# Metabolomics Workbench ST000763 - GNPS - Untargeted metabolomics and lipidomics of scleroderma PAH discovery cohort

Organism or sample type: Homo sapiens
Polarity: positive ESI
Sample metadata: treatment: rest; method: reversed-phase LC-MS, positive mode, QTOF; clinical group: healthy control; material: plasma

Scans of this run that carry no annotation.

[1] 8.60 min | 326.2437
strong (>30%): 88.114 326.248
medium (5-30%): 309.223 89.118 284.191 266.145 127.085 284.162
weak (<5%): 196.148 267.135 309.241

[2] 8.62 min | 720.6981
strong (>30%): 720.698
medium (5-30%): 579.534 619.621 59.063
weak (<5%): 703.559 88.113 605.546 618.620 184.076 369.352 703.693 644.646 601.619 660.568 313.155 633.626

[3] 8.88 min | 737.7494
strong (>30%): 737.746 88.114 632.633
medium (5-30%): 650.643 264.268
weak (<5%): 614.623

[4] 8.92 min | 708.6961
strong (>30%): 708.696
medium (5-30%): 549.486 59.063 435.346 411.346
weak (<5%): 409.332 575.505 632.635 603.532 437.362 521.457 463.374 385.346 691.578 691.731 88.114 673.628 369.351 407.313 663.448 607.384 673.592 491.411 706.434 593.522 264.268 495.266 691.556 411.385

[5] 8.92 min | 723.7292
strong (>30%): 723.737
medium (5-30%): 608.574 663.458 632.629 88.113 650.653
weak (<5%): 636.674 551.352 495.262 264.266 706.494 59.064 74.099 282.277 184.075 607.410 89.117 647.645 632.658 369.359 721.443 674.645 660.680 614.636 580.538 664.449 706.466 706.725 705.671 90.122 283.284 706.599 282.292 632.606

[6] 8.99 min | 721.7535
strong (>30%): 721.755
medium (5-30%): 88.114 634.647 622.648 397.274 580.536 59.063 676.648 451.217
weak (<5%): 686.624 640.635 648.664 719.298 606.565 184.071 719.260 658.630 653.658 704.648

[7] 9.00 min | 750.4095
strong (>30%): 709.380
medium (5-30%): 750.406 88.114

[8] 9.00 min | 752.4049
strong (>30%): 711.382 653.665
medium (5-30%): 88.112 647.658 752.412 635.644 665.638 652.664 634.649 646.643 710.380
weak (<5%): 89.115 667.610

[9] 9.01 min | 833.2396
strong (>30%): 833.232
medium (5-30%): 356.070 355.063 184.073
weak (<5%): 282.047 281.051 355.078 416.051 221.085 429.093 650.511 773.447 341.014 504.102 774.565 430.090 773.608 773.393 415.029 222.087 503.118 490.053 816.207 147.067 774.526 772.631 578.144 503.098 415.040 342.021 675.659

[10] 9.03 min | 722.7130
strong (>30%): 722.711
medium (5-30%): 59.064 575.502
weak (<5%): 607.563 449.361 425.366 646.645 704.691 623.653 423.344 705.493 451.374 579.522 88.113 463.370 339.281 521.457 687.616 369.349 705.635 561.500 264.265 664.646 547.489

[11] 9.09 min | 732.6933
strong (>30%): 732.696
medium (5-30%): 88.112
weak (<5%): 184.072 547.333 697.602 370.355 369.354 715.613 715.514 646.653 714.712

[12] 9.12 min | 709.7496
strong (>30%): 646.647 88.113 674.611 622.648 370.356 664.662
medium (5-30%): 371.362 264.269 429.378 59.063 674.640 372.357 410.370 628.637 669.234 691.673 594.561 369.346 594.516 673.670 340.290 594.589 339.280 664.477 550.493 524.476 692.603 650.633 664.450 692.665 668.238 692.632 341.205
weak (<5%): 674.555 649.599 286.308

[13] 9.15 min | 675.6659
strong (>30%): 640.625
medium (5-30%): 360.351 675.663

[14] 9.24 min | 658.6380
strong (>30%): 640.629 658.645
medium (5-30%): 360.352

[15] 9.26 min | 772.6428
strong (>30%): 772.638 549.486
medium (5-30%): 501.391 499.378 687.569 473.360
weak (<5%): 184.072 527.408 161.132 707.453

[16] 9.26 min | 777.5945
strong (>30%): 777.590
medium (5-30%): 660.665 678.671 642.649
weak (<5%): 264.270 717.464 678.697 759.615 88.112 447.200 59.065 717.436 709.396 660.722 521.354

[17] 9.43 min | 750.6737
strong (>30%): 549.486
medium (5-30%): 88.112 477.394 479.411 451.379 505.425 521.454
weak (<5%): 563.504 493.421

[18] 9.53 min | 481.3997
strong (>30%): 88.114 89.117
medium (5-30%): 413.258 90.116 257.004 203.036
weak (<5%): 84.084

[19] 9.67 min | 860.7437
strong (>30%): 860.738 549.484
medium (5-30%): 551.506 577.517 843.706
weak (<5%): 88.113 573.486 601.515 587.471 575.505

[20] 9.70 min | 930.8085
strong (>30%): 848.678
medium (5-30%): 845.663 819.515 872.670 895.641
weak (<5%): 88.114 865.583

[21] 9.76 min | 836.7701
strong (>30%): 836.762
medium (5-30%): 88.113 577.518 549.484
weak (<5%): 605.553 819.707 551.499

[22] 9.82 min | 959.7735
strong (>30%): 959.784 874.699
medium (5-30%): 899.678 901.713
weak (<5%): 59.063 900.671 823.685 899.745 798.667 915.714

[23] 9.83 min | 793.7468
strong (>30%): 496.445 520.444 576.507 548.476 495.441 519.441 494.429 522.460 547.472 578.522 575.505
medium (5-30%): 493.425 550.490 521.457 604.538 549.486 577.519 776.684
weak (<5%): 524.475 492.413

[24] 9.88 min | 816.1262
strong (>30%): 184.071 551.512 549.498 577.493 184.080 543.456
medium (5-30%): 577.518 797.688 577.539

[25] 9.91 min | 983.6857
strong (>30%): 901.717 925.728 849.687
medium (5-30%): 939.714 966.712 939.679 349.207 966.754 928.679 663.508 663.475 930.676 901.648 923.714 923.686 637.467 824.669 347.199 938.743 925.672 157.098
weak (<5%): 925.615

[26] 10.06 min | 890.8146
strong (>30%): 890.809 88.113
medium (5-30%): 603.532
weak (<5%): 577.517 575.502

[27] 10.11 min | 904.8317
strong (>30%): 904.822
medium (5-30%): 102.128
weak (<5%): 74.098

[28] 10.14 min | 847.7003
strong (>30%): 550.488 574.489 576.504 602.521 549.485 548.474 573.486 575.501 547.471 830.730 601.518
medium (5-30%): 552.508 578.522 812.720 604.537 603.534 263.238 551.501 845.048
weak (<5%): 577.519

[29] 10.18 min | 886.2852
strong (>30%): 886.293 581.834 867.830
medium (5-30%): 613.889 564.508 563.504 868.744 565.507 626.515 600.500 575.502 869.741 612.508
weak (<5%): 580.827 586.487 614.903 589.526 576.520 590.530 868.834 287.237 577.500 265.271 612.879 587.480 587.507 264.262 587.590 264.273 203.178 599.500 582.841

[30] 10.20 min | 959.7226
strong (>30%): 877.722 959.730
medium (5-30%): 102.127

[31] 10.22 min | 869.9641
strong (>30%): 852.803 88.113 572.594 591.540 851.723 599.518 589.501 89.116 89.123
medium (5-30%): 782.584 601.512 599.501 261.220 587.581 525.462 184.073

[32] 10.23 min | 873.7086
strong (>30%): 578.519 600.504 856.743 576.504 574.489 577.516 599.501 575.501 573.486
medium (5-30%): 602.519 838.734 261.222 601.518 313.274 339.290 550.490 243.211 262.225 604.535 870.978 340.293 314.277 549.486
weak (<5%): 244.214

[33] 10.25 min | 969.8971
strong (>30%): 88.114
medium (5-30%): 89.117 903.735

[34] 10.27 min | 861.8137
strong (>30%): 564.504 562.490 588.504 602.520 576.505 563.502 561.486 587.502 604.536 844.743 575.501
medium (5-30%): 601.517 590.520 574.490 603.531 578.520 589.519 566.520 573.485 826.733 577.520
weak (<5%): 565.517 339.288

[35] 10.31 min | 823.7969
strong (>30%): 524.475 550.490 578.521 549.487 523.471 552.506 577.518
medium (5-30%): 551.502 522.459
weak (<5%): 806.728 521.455

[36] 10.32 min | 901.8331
strong (>30%): 602.522 601.516 579.524 604.538 884.768 580.527 578.523
medium (5-30%): 603.533 627.523 628.529 577.519 600.504 626.518
weak (<5%): 576.504

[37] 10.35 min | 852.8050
strong (>30%): 578.512 579.515 577.506 553.503 552.497 554.511
medium (5-30%): 551.489 576.504 555.517 580.532 550.483 581.526 606.534 605.538
weak (<5%): 835.749 549.476

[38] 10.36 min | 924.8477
strong (>30%): 603.532 625.516 907.772
medium (5-30%): 577.517 651.533 627.533 623.502 339.288 287.236 601.516 269.226 203.179
weak (<5%): 313.254 889.760

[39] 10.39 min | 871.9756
strong (>30%): 854.744 577.516 575.503 574.476 572.567 600.505 857.762 854.722 572.456 854.812
medium (5-30%): 574.506 572.485 549.483 628.536 576.516 177.166 614.625 572.600

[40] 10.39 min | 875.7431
strong (>30%): 602.519 576.504 578.518 575.500 601.516 577.515 858.760
medium (5-30%): 604.534 579.534 603.534 840.749 574.490 263.237 872.992
weak (<5%): 313.274 573.487 339.290 265.253
